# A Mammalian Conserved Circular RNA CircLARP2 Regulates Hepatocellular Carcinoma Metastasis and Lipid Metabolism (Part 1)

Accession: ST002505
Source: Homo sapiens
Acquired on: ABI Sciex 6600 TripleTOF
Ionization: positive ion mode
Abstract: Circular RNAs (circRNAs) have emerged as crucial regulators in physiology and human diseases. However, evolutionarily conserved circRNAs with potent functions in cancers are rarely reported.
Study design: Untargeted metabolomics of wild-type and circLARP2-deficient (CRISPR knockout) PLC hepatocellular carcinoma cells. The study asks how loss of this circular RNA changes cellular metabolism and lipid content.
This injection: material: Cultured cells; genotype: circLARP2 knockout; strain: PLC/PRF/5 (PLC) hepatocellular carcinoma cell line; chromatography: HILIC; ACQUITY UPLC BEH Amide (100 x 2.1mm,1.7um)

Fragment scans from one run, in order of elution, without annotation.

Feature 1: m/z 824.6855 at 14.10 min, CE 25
86.0967(0.05)
120.9660(0.09)
164.0079(0.22)
184.0729(1.00)
641.6014(0.03)
661.6119(0.11)
683.5933(0.16)
765.5860(0.06)
781.5696(0.09)

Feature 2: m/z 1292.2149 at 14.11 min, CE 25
644.5935(0.54)
670.6088(1.00)

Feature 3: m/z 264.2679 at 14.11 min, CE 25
82.0655(0.01)
264.2679(1.00)

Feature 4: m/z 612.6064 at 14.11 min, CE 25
264.2678(1.00)
612.6061(0.13)

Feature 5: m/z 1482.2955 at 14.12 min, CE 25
834.6772(1.00)
860.6927(0.05)

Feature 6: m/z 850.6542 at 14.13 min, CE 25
86.0967(0.01)
120.9661(0.04)
146.9817(0.02)
164.0080(0.08)
184.0729(0.09)
185.0773(0.01)
492.3740(0.01)
551.5029(0.01)
577.5187(0.01)
645.6191(0.01)
667.6068(0.01)
687.6288(0.04)
709.6092(0.07)
782.5698(0.01)
791.5920(0.03)
807.5852(0.03)
850.6506(1.00)

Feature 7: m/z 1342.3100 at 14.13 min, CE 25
86.0965(0.04)
104.1069(0.05)
184.0736(0.04)
224.9156(0.03)
244.1388(0.03)
252.2684(0.08)
264.2680(1.00)
265.2715(0.26)
282.2798(0.10)
348.8654(0.03)
612.6067(0.08)
613.6077(0.09)
630.6166(0.59)
631.6182(0.53)
670.6066(0.05)
686.0411(0.05)
979.8727(0.04)
1060.8954(0.04)
1108.1072(0.04)
1324.1578(0.05)

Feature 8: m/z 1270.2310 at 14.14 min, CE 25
252.2681(0.08)
264.2678(1.00)
282.2783(0.13)
586.5897(0.04)
604.6012(0.21)
612.6053(0.06)
630.6168(0.25)
645.5974(0.04)
646.6015(0.04)
647.6002(0.04)

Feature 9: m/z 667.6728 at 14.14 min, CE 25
236.2366(0.06)
252.2678(0.09)
264.2679(1.00)
265.2720(0.11)
282.2784(0.13)
586.5909(0.09)
604.6013(0.38)
605.6050(0.11)

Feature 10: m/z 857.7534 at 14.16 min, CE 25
184.0729(0.32)
252.2682(0.07)
264.2680(1.00)
282.2786(0.10)
614.6222(0.12)
616.6342(0.03)
632.6326(0.29)
794.6851(0.29)

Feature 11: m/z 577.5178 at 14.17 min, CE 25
81.0702(0.13)
83.0859(0.13)
85.1015(0.09)
93.0698(0.02)
95.0857(0.19)
97.1014(0.11)
99.1167(0.01)
107.0853(0.02)
109.1012(0.11)
111.1169(0.06)
121.1010(0.06)
123.1166(0.06)
125.1318(0.02)
135.1163(0.07)
137.1323(0.03)
149.1322(0.03)
151.1474(0.02)
163.1474(0.01)
165.1627(0.02)
237.2200(0.01)
239.2364(0.06)
247.2429(0.03)
252.2679(0.02)
253.2711(0.05)
254.2754(0.04)
255.2793(0.01)
265.2522(0.07)
577.5158(1.00)

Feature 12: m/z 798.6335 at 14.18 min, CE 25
86.0967(0.04)
184.0729(1.00)
185.0763(0.04)
252.2684(0.04)
253.2715(0.06)
254.2748(0.03)
264.2680(0.45)
265.2713(0.65)
266.2747(0.41)
267.2782(0.12)
283.2819(0.05)
284.2846(0.04)
393.3359(0.06)
407.3507(0.03)
616.6284(0.04)
617.6337(0.04)
618.6372(0.09)
620.6507(0.04)
636.6455(0.04)

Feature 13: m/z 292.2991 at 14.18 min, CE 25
82.0652(0.01)
95.0856(0.01)
121.1002(0.01)
136.0751(0.01)
232.1324(0.01)
274.1853(0.01)
274.2164(0.01)
275.2004(0.01)
292.2989(1.00)

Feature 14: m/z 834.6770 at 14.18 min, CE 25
834.6766(1.00)

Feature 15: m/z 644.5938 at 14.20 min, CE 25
644.5931(1.00)

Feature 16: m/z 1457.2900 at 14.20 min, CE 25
834.6772(0.82)
835.6801(1.00)

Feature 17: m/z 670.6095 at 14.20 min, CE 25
670.6089(1.00)

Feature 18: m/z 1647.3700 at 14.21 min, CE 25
834.6770(1.00)
835.6801(1.00)

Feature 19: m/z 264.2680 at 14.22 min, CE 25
82.0656(0.01)
264.2678(1.00)

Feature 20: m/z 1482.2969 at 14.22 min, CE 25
834.6770(1.00)

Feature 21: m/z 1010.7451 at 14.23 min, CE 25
848.6938(0.01)
1010.7445(1.00)

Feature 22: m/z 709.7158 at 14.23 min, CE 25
85.1013(0.03)
88.1124(1.00)
146.9810(0.05)
184.0721(0.07)
264.2683(0.05)
323.1982(0.06)
341.2083(0.31)
411.3452(0.07)
412.3495(0.06)
492.4123(0.04)
495.2641(0.10)
496.2678(0.26)
520.4411(0.05)
551.3235(0.11)
552.3321(0.35)
607.3903(0.07)
608.3942(0.38)
664.4558(0.34)

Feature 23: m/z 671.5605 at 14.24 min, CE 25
671.6145(1.00)

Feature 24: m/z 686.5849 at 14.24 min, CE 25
81.0699(0.02)
91.0575(0.04)
166.8088(0.02)
167.0553(0.03)
184.0728(0.03)
225.0414(0.03)
239.0939(0.05)
240.0953(0.02)
241.0933(0.02)
283.2818(0.02)
285.0098(0.02)
292.2987(0.07)
313.0909(0.02)
320.3295(0.03)
343.0157(0.02)
355.0676(0.05)
356.0646(0.02)
357.0669(0.06)
359.0283(0.13)
360.0265(0.07)
361.0255(0.12)
429.0863(0.05)
430.0871(0.04)
431.0869(0.11)
645.5988(0.21)
650.6303(0.03)
668.6443(0.14)
686.5798(1.00)

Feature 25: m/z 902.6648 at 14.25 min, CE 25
86.0967(0.07)
146.9814(0.11)
165.0007(0.10)
184.0728(0.15)
556.3414(0.04)
557.3464(0.05)
603.5326(0.03)
719.6287(0.07)
834.6773(1.00)
843.6201(0.24)
856.6506(0.11)
902.6755(0.51)

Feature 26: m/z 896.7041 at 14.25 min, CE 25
86.0968(0.04)
184.0728(1.00)
432.3498(0.04)
450.3610(0.06)
492.3712(0.52)

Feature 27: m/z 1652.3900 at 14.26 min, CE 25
86.0968(0.24)
146.9814(0.25)
184.0730(0.06)
492.3693(0.06)
634.6521(0.03)
654.6110(0.04)
655.6163(0.05)
656.6302(0.57)
657.6333(0.46)
778.5995(0.05)
779.6042(0.05)
780.6216(0.91)
781.6245(0.82)
834.6758(0.04)
835.6796(0.04)
836.6821(0.03)
837.6870(0.08)
838.6862(0.10)
839.6948(0.98)
840.6978(1.00)

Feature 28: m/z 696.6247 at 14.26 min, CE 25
678.6780(0.02)
696.6242(1.00)

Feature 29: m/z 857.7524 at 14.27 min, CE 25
86.0967(0.05)
184.0729(1.00)
185.0764(0.16)
186.0775(0.08)
252.2676(0.04)
264.2680(0.46)
282.2790(0.04)
614.6213(0.06)
632.6325(0.13)
794.6846(0.12)
798.6028(0.04)

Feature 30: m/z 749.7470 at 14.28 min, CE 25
102.1279(1.00)
146.9817(0.04)
184.0729(0.52)
185.0767(0.09)
262.2523(0.04)

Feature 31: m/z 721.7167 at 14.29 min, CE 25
146.9812(0.04)
184.0729(1.00)
185.0769(0.14)
262.2520(0.35)
264.2683(0.03)
280.2618(0.06)
597.4824(0.04)
612.6070(0.03)
630.6150(0.15)
675.4814(0.04)

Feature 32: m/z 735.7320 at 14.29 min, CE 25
88.1124(1.00)
184.0729(0.65)
185.0764(0.12)
262.2538(0.05)

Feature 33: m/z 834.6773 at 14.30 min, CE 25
184.0732(0.01)
834.6770(1.00)

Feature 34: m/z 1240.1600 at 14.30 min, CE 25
670.6098(0.82)
671.6133(1.00)

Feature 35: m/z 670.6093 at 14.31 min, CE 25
670.6094(1.00)

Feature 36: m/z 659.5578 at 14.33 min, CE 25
81.0700(0.01)
83.0857(0.01)
89.0596(0.01)
95.0855(0.01)
109.1009(0.01)
133.0856(0.01)
262.2522(0.02)
263.2556(0.01)
264.2672(0.02)
265.2712(0.01)
290.2845(0.01)
291.1908(0.01)
291.2859(0.01)
292.2979(0.01)
301.8504(0.01)
313.2716(0.01)
335.2536(0.01)
343.2980(0.01)
641.6371(0.01)
659.5546(1.00)

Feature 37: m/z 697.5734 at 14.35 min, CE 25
146.9812(0.01)
301.8529(0.01)
341.3040(0.01)
357.2757(0.01)
391.3216(0.01)
413.2999(0.02)
577.5172(0.01)
599.5006(0.01)
697.5660(1.00)

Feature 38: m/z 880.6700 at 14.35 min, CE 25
86.0968(0.09)
146.9815(0.20)
184.0729(1.00)
675.6288(0.07)
697.6093(0.19)
821.6034(0.14)

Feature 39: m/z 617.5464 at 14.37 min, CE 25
95.0855(0.01)
250.2536(0.01)
264.2683(0.01)
265.2712(0.01)
617.5464(1.00)

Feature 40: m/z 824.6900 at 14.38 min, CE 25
86.0968(0.06)
146.9815(0.08)
164.0079(0.04)
184.0729(1.00)
264.2680(0.05)
641.6025(0.04)
683.5938(0.04)
765.5826(0.14)

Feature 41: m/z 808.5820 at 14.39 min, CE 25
86.0968(0.33)
95.0855(0.04)
146.9815(0.96)
162.9553(0.11)
184.0730(0.81)
185.0747(0.06)
186.0771(0.04)
264.2676(0.21)
265.2501(0.04)
278.2823(0.06)
467.2487(0.05)
603.5309(0.31)
625.5143(1.00)
749.5015(0.67)
808.5740(0.88)

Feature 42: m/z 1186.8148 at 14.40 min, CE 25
1024.7610(0.10)
1186.8136(1.00)

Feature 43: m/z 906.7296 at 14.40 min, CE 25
86.0967(0.09)
91.0576(0.07)
146.9814(0.14)
167.0550(0.07)
184.0728(1.00)
221.0837(0.04)
225.0423(0.08)
239.0944(0.16)
285.0092(0.05)
299.0609(0.16)
355.0689(0.26)
356.0699(0.06)
359.0275(0.24)
360.0276(0.04)
429.0876(0.18)
430.0882(0.06)
655.6182(0.05)
701.6450(0.04)
723.6240(0.14)
779.6108(0.05)
838.6828(0.06)
847.6174(0.11)

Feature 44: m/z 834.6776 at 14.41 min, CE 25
184.0729(0.03)
747.4876(0.01)
834.6768(1.00)

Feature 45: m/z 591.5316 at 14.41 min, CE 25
81.0701(0.01)
83.0858(0.01)
85.1015(0.01)
95.0858(0.01)
97.1014(0.01)
109.1010(0.01)
121.1015(0.01)
135.1169(0.01)
216.2177(0.01)
261.2208(0.02)
313.2737(0.02)
335.2576(0.01)
573.4872(0.01)
591.5314(1.00)

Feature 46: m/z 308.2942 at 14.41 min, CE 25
90.9769(0.02)
291.1938(0.01)
308.2940(1.00)

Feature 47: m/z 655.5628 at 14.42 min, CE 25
95.0859(0.01)
111.1160(0.01)
268.2644(0.01)
269.2650(0.01)
286.2743(0.03)
287.1593(0.02)
287.2747(0.02)
339.2884(0.01)
342.3067(0.01)
354.2994(0.01)
462.7379(0.01)
619.6137(0.01)
620.5635(0.02)
637.6364(0.03)
655.5574(1.00)

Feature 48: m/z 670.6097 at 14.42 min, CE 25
670.6090(1.00)

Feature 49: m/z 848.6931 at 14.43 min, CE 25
86.0967(0.01)
146.9812(0.01)
184.0728(0.10)
848.6919(1.00)

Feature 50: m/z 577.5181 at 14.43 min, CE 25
79.0546(0.01)
81.0702(0.12)
83.0859(0.12)
85.1015(0.09)
93.0700(0.01)
95.0857(0.19)
97.1014(0.11)
99.1170(0.01)
107.0854(0.02)
109.1013(0.12)
111.1170(0.04)
121.1013(0.05)
123.1168(0.07)
125.1318(0.01)
135.1167(0.06)
137.1322(0.03)
149.1324(0.03)
151.1478(0.02)
163.1478(0.01)
165.1630(0.02)
221.2244(0.01)
239.0941(0.01)
239.2364(0.06)
247.2415(0.03)
265.2512(0.08)
301.8509(0.01)
355.0685(0.01)
577.5157(1.00)

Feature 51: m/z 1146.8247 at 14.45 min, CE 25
85.0288(0.04)
252.2684(0.06)
264.2679(0.63)
280.2992(0.09)
282.2782(0.07)
292.2990(1.00)
310.3102(0.11)
630.6482(0.04)
642.6532(0.24)
644.6675(0.13)
660.6635(0.33)
822.7147(0.04)
984.7690(0.05)
1146.8196(0.31)
